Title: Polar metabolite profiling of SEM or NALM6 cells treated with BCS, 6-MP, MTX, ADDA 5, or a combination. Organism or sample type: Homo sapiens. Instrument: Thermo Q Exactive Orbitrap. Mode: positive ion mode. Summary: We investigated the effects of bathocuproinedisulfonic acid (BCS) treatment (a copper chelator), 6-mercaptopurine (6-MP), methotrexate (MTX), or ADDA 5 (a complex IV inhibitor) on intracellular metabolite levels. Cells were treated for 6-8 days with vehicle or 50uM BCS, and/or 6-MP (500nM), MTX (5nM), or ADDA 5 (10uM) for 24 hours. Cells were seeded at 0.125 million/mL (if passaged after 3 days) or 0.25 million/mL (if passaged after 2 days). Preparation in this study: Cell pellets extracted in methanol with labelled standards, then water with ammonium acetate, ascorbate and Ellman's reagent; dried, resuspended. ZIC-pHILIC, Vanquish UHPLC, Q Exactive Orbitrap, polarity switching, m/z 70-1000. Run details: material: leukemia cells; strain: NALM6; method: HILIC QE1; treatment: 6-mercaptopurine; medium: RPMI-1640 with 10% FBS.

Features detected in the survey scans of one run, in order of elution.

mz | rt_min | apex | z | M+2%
194.044 | 6.29 | 1.3e5 | - | -
115.039 | 6.32 | 7.8e5 | - | -
190.071 | 6.32 | 7.8e5 | - | -
188.101 | 6.32 | 7.6e5 | - | -
147.044 | 6.32 | 5.0e5 | - | -
168.065 | 6.32 | 4.2e5 | - | -
212.055 | 6.32 | 3.6e5 | - | -
256.078 | 6.32 | 2.8e5 | - | -
286.055 | 6.32 | 2.4e5 | - | -
173.081 | 6.32 | 2.3e5 | - | -
371.071 | 6.32 | 2.2e5 | - | -
308.097 | 6.32 | 2.2e5 | - | -
209.044 | 6.32 | 2.1e5 | - | -
285.107 | 6.32 | 2.0e5 | - | -
240.050 | 6.32 | 1.9e5 | - | -
143.034 | 6.32 | 1.9e5 | - | -
308.133 | 6.32 | 1.7e5 | - | -
208.045 | 6.34 | 7.0e5 | - | -
285.057 | 6.34 | 6.5e5 | - | -
144.982 | 6.34 | 6.4e5 | - | -
455.072 | 6.34 | 3.6e5 | - | -
246.097 | 6.34 | 2.6e5 | - | -
339.082 | 6.34 | 2.0e5 | - | -
198.088 | 6.34 | 1.7e5 | - | -
232.129 | 6.34 | 1.7e5 | - | -
185.044 | 6.34 | 1.6e5 | - | -
762.591 | 6.34 | 1.3e5 | - | -
173.092 | 6.37 | 7.8e5 | - | -
198.076 | 6.37 | 4.9e5 | - | -
257.089 | 6.37 | 4.8e5 | - | -
397.069 | 6.37 | 4.6e5 | - | -
291.118 | 6.37 | 4.1e5 | - | -
148.096 | 6.37 | 3.2e5 | - | -
172.079 | 6.37 | 3.0e5 | - | -
787.602 | 6.37 | 2.8e5 | - | -
146.980 | 6.37 | 2.8e5 | - | -
223.071 | 6.37 | 2.6e5 | - | -
413.064 | 6.37 | 2.1e5 | - | -
307.065 | 6.37 | 2.1e5 | - | -
118.065 | 6.37 | 2.0e5 | - | -
537.191 | 6.37 | 1.9e5 | - | -
663.452 | 6.37 | 1.8e5 | - | -
810.598 | 6.37 | 1.7e5 | - | -
144.096 | 6.37 | 1.6e5 | - | -
445.176 | 6.37 | 1.4e5 | - | -
334.076 | 6.37 | 1.4e5 | - | -
322.103 | 6.37 | 1.2e5 | - | -
234.060 | 6.40 | 1.1e5 | - | -
153.066 | 6.45 | 9.2e5 | - | -
236.014 | 6.45 | 5.1e5 | - | -
525.145 | 6.45 | 4.9e5 | - | -
244.129 | 6.45 | 2.6e5 | - | -
385.128 | 6.45 | 2.6e5 | - | -
344.058 | 6.45 | 2.4e5 | - | -
746.603 | 6.45 | 2.4e5 | - | -
732.552 | 6.45 | 2.2e5 | - | -
152.034 | 6.45 | 2.0e5 | - | -
444.124 | 6.45 | 1.9e5 | - | -
352.087 | 6.45 | 1.7e5 | - | -
330.129 | 6.45 | 1.7e5 | - | -
234.148 | 6.45 | 1.7e5 | - | -
215.074 | 6.45 | 1.6e5 | - | -
124.039 | 6.45 | 1.6e5 | - | -
234.086 | 6.45 | 1.6e5 | - | -
135.076 | 6.45 | 1.3e5 | - | -
226.070 | 6.45 | 1.2e5 | - | -
321.092 | 6.48 | 6.6e5 | - | -
150.076 | 6.48 | 6.4e5 | - | -
88.112 | 6.48 | 4.7e5 | - | -
406.097 | 6.48 | 2.5e5 | - | -
213.123 | 6.48 | 1.8e5 | - | -
147.091 | 6.48 | 1.3e5 | - | -
172.133 | 6.48 | 1.2e5 | - | -
140.082 | 6.51 | 4.3e5 | - | -
247.128 | 6.51 | 2.1e5 | - | -
346.087 | 6.53 | 3.2e5 | - | -
367.017 | 6.53 | 2.2e5 | - | -
135.101 | 6.53 | 1.3e5 | - | -
235.100 | 6.56 | 1.8e5 | - | -
124.099 | 6.56 | 1.4e5 | - | -
139.119 | 6.56 | 1.2e5 | - | -
282.132 | 6.56 | 1.1e5 | - | -
102.091 | 6.56 | 1.1e5 | - | -
205.081 | 6.56 | 9.3e4 | - | -
149.026 | 6.59 | 8.6e5 | - | -
379.086 | 6.59 | 2.6e5 | - | -
186.039 | 6.59 | 1.9e5 | - | -
503.229 | 6.59 | 1.3e5 | - | -
112.087 | 6.59 | 1.2e5 | - | -
228.232 | 6.59 | 1.0e5 | - | -
256.045 | 6.61 | 7.4e5 | - | -
348.092 | 6.61 | 3.9e5 | - | -
376.134 | 6.61 | 3.6e5 | - | -
154.043 | 6.61 | 2.9e5 | - | -
417.113 | 6.61 | 2.8e5 | - | -
122.071 | 6.61 | 2.0e5 | - | -
238.082 | 6.61 | 1.4e5 | - | -
288.082 | 6.61 | 1.2e5 | - | -
170.092 | 6.61 | 1.2e5 | - | -
315.081 | 6.64 | 3.8e5 | - | -
199.107 | 6.64 | 1.7e5 | - | -
381.171 | 6.64 | 9.6e4 | - | -
301.059 | 6.69 | 2.1e5 | - | -
202.108 | 6.69 | 1.2e5 | - | -
166.108 | 6.72 | 3.1e5 | - | -
137.082 | 6.72 | 2.3e5 | - | -
126.066 | 6.72 | 1.9e5 | - | -
445.176 | 6.72 | 1.3e5 | - | -
89.034 | 6.75 | 4.1e5 | - | -
82.052 | 6.75 | 2.4e5 | - | -
279.058 | 6.75 | 1.7e5 | - | -
144.065 | 6.77 | 8.9e5 | - | -
123.055 | 6.77 | 6.3e5 | - | -
354.083 | 6.77 | 4.5e5 | - | -
315.118 | 6.77 | 4.1e5 | - | -
169.017 | 6.77 | 3.1e5 | - | -
368.108 | 6.77 | 3.1e5 | - | -
294.115 | 6.77 | 3.0e5 | - | -
279.090 | 6.77 | 2.8e5 | - | -
163.071 | 6.77 | 2.7e5 | - | -
216.050 | 6.77 | 2.7e5 | - | -
810.131 | 6.77 | 2.6e5 | - | -
204.063 | 6.77 | 2.5e5 | - | -
251.185 | 6.77 | 2.4e5 | - | -
243.047 | 6.77 | 2.3e5 | - | -
323.079 | 6.77 | 2.1e5 | - | -
438.059 | 6.77 | 2.0e5 | - | -
350.156 | 6.77 | 1.9e5 | - | -
220.100 | 6.77 | 1.8e5 | - | -
419.112 | 6.77 | 1.7e5 | - | -
173.021 | 6.77 | 1.6e5 | - | -
168.011 | 6.77 | 1.5e5 | - | -
151.086 | 6.77 | 1.3e5 | - | -
122.081 | 6.80 | 8.2e5 | - | -
171.112 | 6.80 | 8.0e5 | - | -
252.107 | 6.80 | 7.0e5 | - | -
269.039 | 6.80 | 6.5e5 | - | -
159.076 | 6.80 | 6.2e5 | - | -
761.587 | 6.80 | 5.7e5 | - | -
264.071 | 6.80 | 5.6e5 | - | -
149.034 | 6.80 | 3.7e5 | - | -
109.039 | 6.80 | 3.5e5 | - | -
353.043 | 6.80 | 3.5e5 | - | -
160.060 | 6.80 | 3.2e5 | - | -
320.097 | 6.80 | 3.1e5 | - | -
171.040 | 6.80 | 2.8e5 | - | -
279.118 | 6.80 | 2.8e5 | - | -
146.081 | 6.80 | 2.6e5 | - | -
318.092 | 6.80 | 2.4e5 | - | -
225.086 | 6.80 | 2.4e5 | - | -
322.113 | 6.80 | 2.4e5 | - | -
407.021 | 6.80 | 2.2e5 | - | -
195.037 | 6.80 | 2.1e5 | - | -
305.001 | 6.80 | 2.0e5 | - | -
306.118 | 6.80 | 1.8e5 | - | -
312.126 | 6.80 | 1.5e5 | - | -
245.113 | 6.80 | 1.4e5 | - | -
167.154 | 6.80 | 1.2e5 | - | -
87.055 | 6.80 | 1.2e5 | - | -
395.054 | 6.83 | 4.8e5 | - | -
295.113 | 6.83 | 3.5e5 | - | -
244.081 | 6.83 | 3.1e5 | - | -
344.097 | 6.83 | 2.5e5 | - | -
203.074 | 6.83 | 2.3e5 | - | -
267.083 | 6.83 | 2.1e5 | - | -
264.107 | 6.83 | 1.9e5 | - | -
124.076 | 6.83 | 1.7e5 | - | -
403.118 | 6.83 | 1.7e5 | - | -
179.063 | 6.83 | 1.6e5 | - | -
285.107 | 6.83 | 1.6e5 | - | -
330.081 | 6.83 | 1.5e5 | - | -
139.119 | 6.83 | 1.4e5 | - | -
174.127 | 6.83 | 1.3e5 | - | -
124.099 | 6.83 | 1.2e5 | - | -
463.119 | 6.85 | 3.3e5 | - | -
342.048 | 6.85 | 2.2e5 | - | -
349.087 | 6.85 | 1.8e5 | - | -
283.078 | 6.85 | 1.7e5 | - | -
734.566 | 6.85 | 1.5e5 | - | -
235.092 | 6.88 | 5.2e5 | - | -
305.134 | 6.88 | 3.1e5 | - | -
129.065 | 6.88 | 2.9e5 | - | -
359.127 | 6.88 | 2.0e5 | - | -
272.076 | 6.88 | 1.9e5 | - | -
135.101 | 6.88 | 1.7e5 | - | -
112.075 | 6.88 | 1.7e5 | - | -
110.023 | 6.88 | 1.6e5 | - | -
197.055 | 6.88 | 1.2e5 | - | -
194.044 | 6.88 | 1.2e5 | - | -
197.044 | 6.88 | 1.2e5 | - | -
123.079 | 6.91 | 8.8e5 | - | -
155.092 | 6.91 | 3.8e5 | - | -
147.055 | 6.91 | 1.3e5 | - | -
153.077 | 6.93 | 8.1e5 | - | -
111.066 | 6.93 | 6.6e5 | - | -
273.071 | 6.93 | 4.9e5 | - | -
179.092 | 6.93 | 4.8e5 | - | -
326.088 | 6.93 | 4.6e5 | - | -
124.124 | 6.93 | 4.2e5 | - | -
167.092 | 6.93 | 3.5e5 | - | -
